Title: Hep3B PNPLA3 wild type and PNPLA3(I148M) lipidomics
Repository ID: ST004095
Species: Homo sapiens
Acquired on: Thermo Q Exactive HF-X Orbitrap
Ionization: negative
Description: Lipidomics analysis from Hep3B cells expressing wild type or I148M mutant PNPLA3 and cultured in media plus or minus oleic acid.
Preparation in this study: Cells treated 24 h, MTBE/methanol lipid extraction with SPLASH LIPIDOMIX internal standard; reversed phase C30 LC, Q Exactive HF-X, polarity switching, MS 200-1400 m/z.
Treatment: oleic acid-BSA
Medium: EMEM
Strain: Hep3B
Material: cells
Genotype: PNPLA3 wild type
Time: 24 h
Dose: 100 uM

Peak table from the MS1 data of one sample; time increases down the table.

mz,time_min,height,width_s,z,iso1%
426.4036,19.27,4.0e4,31,-,-
580.5756,19.29,7.9e4,89,-,-
667.6236,19.29,7.1e4,66,-,-
462.3224,19.29,5.0e4,16,-,-
1413.9794,19.33,1.3e5,12,1,92
1439.9952,19.37,2.2e5,11,1,82
1479.0126,19.37,1.9e5,25,-,-
1461.9761,19.37,4.2e4,11,1,100
848.7711,19.40,7.5e4,6,1,72
623.5990,19.40,4.4e4,46,-,-
624.8683,19.40,3.9e4,18,-,-
504.9362,19.42,9.5e4,11,-,-
822.7552,19.42,6.6e4,5,1,55
510.8811,19.42,5.0e4,8,-,-
248.9843,19.42,4.2e4,5,-,-
249.0355,19.43,8.3e4,26,-,-
248.9405,19.45,4.6e4,6,-,-
1466.0110,19.46,4.0e4,9,-,-
1014.8301,19.46,3.9e4,12,-,-
566.5599,19.49,1.0e5,86,-,-
1592.3747,19.49,5.2e4,4,1,95
975.9078,19.49,4.1e4,4,1,68
995.8762,19.52,1.8e5,5,1,72
1375.9632,19.52,1.3e5,13,1,90
1449.9771,19.55,3.2e5,13,1,83
713.9966,19.55,8.8e4,11,-,-
1585.9520,19.55,8.2e4,8,1,67
1013.8259,19.55,5.1e4,28,-,-
468.4502,19.57,7.2e4,74,-,-
1294.1233,19.57,4.8e4,8,1,83
239.1288,19.57,4.0e4,33,-,-
1653.9386,19.57,3.8e4,8,1,78
1517.9621,19.58,9.9e4,9,1,87
757.6465,19.58,4.4e4,13,-,-
752.7158,19.58,4.3e4,6,-,-
499.4354,19.59,2.6e5,91,-,-
639.5931,19.59,1.1e5,48,-,-
713.4952,19.59,9.2e4,14,1,42
702.5875,19.59,6.7e4,128,-,-
383.3530,19.59,4.3e4,22,-,-
1475.9924,19.61,2.8e5,11,1,105
726.5027,19.61,1.4e5,11,2,108
612.5638,19.61,9.3e4,18,-,-
248.9842,19.61,4.8e4,6,-,-
299.9189,19.62,3.5e5,47,1,14
1611.9654,19.62,6.3e4,11,1,68
248.9796,19.62,6.1e4,25,-,-
1543.9802,19.64,1.2e5,10,1,67
244.9005,19.64,8.4e4,44,-,-
224.8799,19.64,6.9e4,36,-,-
443.0620,19.64,4.6e4,5,-,-
367.9065,19.65,1.2e5,37,-,-
297.1622,19.65,4.9e4,65,-,-
645.1506,19.65,4.7e4,13,-,-
376.9038,19.65,4.6e4,21,-,-
269.2122,19.65,4.2e4,72,-,-
410.9664,19.65,4.2e4,4,-,-
396.8913,19.65,4.0e4,10,-,-
250.1158,19.65,4.0e4,5,-,-
238.9316,19.67,1.6e5,34,-,-
220.8771,19.67,1.2e5,16,-,-
214.4678,19.67,8.2e4,20,-,-
356.1441,19.67,5.3e4,16,-,-
288.9365,19.67,5.3e4,17,-,-
1502.0047,19.67,4.8e4,7,-,-
228.9634,19.67,4.6e4,15,-,-
210.9687,19.67,3.9e4,25,-,-
848.7717,19.68,3.2e5,4,1,57
250.1086,19.68,1.2e5,21,-,-
247.8197,19.68,1.1e5,13,-,-
531.4085,19.68,5.4e4,35,-,-
243.9465,19.68,4.2e4,7,-,-
387.1022,19.68,4.0e4,29,-,-
249.0300,19.70,2.0e5,12,-,-
332.9218,19.70,1.3e5,16,-,-
1481.0284,19.70,1.0e5,12,1,43
876.8025,19.70,6.6e4,4,-,-
847.7035,19.70,6.5e4,4,-,-
727.5059,19.70,5.4e4,11,-,-
308.9160,19.70,5.3e4,16,-,-
651.6300,19.70,4.1e4,19,-,-
227.9665,19.70,3.8e4,13,-,-
215.0047,19.70,3.8e4,4,-,-
221.8785,19.71,7.7e4,15,-,-
357.0111,19.71,6.1e4,35,-,-
218.8776,19.71,6.1e4,17,-,-
436.8768,19.71,5.2e4,20,-,-
394.8920,19.71,4.8e4,13,-,-
874.7876,19.71,4.6e4,7,-,-
378.9183,19.73,3.6e5,34,-,-
579.5722,19.73,1.7e5,91,-,-
248.9796,19.73,9.3e4,9,-,-
873.7181,19.73,6.7e4,7,-,-
285.0315,19.73,5.1e4,36,-,-
440.8890,19.73,4.7e4,21,-,-
368.8895,19.73,4.7e4,30,-,-
392.9560,19.73,4.1e4,20,-,-
249.0340,19.74,2.2e5,16,-,-
1442.0107,19.74,1.3e5,8,1,76
216.8793,19.74,1.1e5,18,-,-
